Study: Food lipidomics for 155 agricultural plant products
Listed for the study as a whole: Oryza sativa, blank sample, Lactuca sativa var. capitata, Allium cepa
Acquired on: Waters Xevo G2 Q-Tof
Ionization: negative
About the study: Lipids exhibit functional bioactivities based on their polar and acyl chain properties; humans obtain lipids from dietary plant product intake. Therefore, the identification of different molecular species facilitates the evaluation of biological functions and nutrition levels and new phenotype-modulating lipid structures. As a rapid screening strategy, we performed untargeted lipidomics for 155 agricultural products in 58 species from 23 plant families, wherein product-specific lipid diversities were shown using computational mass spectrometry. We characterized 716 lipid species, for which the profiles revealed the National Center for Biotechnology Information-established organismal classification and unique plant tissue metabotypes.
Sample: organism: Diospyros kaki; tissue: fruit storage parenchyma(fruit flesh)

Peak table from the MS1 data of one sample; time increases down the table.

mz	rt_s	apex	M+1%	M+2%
808.455	225	3.3e2	-	-
116.926	225	4.1e2	-	-
972.610	225	2.1e2	-	-
814.499	225	2.1e2	-	-
831.482	225	1.4e2	-	-
715.558	225	3.5e2	-	-
823.529	225	3.5e2	-	-
692.441	225	1.9e2	-	-
788.500	226	3.5e2	-	-
762.554	226	2.7e2	-	-
221.840	226	2.6e2	-	-
921.490	226	1.3e2	-	-
159.971	226	2.8e2	-	-
849.555	226	1.4e2	-	-
857.531	226	2.7e2	-	-
862.533	226	1.6e2	-	-
961.567	226	1.1e2	-	-
871.494	226	4.2e2	-	-
875.553	226	2.8e2	-	-
200.861	227	1.6e2	-	-
299.199	227	3.6e2	-	-
322.717	228	4.7e2	-	-
838.532	228	3.6e2	-	-
121.040	228	1.3e2	-	-
934.521	228	4.2e2	-	-
786.539	228	2.3e2	-	-
696.471	228	2.3e2	-	-
106.043	228	2.2e2	-	-
195.812	229	4.3e2	-	-
832.506	229	2.8e2	-	-
739.498	229	1.6e2	-	-
768.534	229	1.0e2	-	-
219.838	229	2.6e2	-	-
123.058	229	1.8e2	-	-
816.516	229	1.6e2	-	-
115.005	229	1.4e2	-	-
182.837	229	1.3e2	-	-
866.433	229	1.1e2	-	-
834.443	229	3.6e2	-	-
133.012	229	3.0e2	-	-
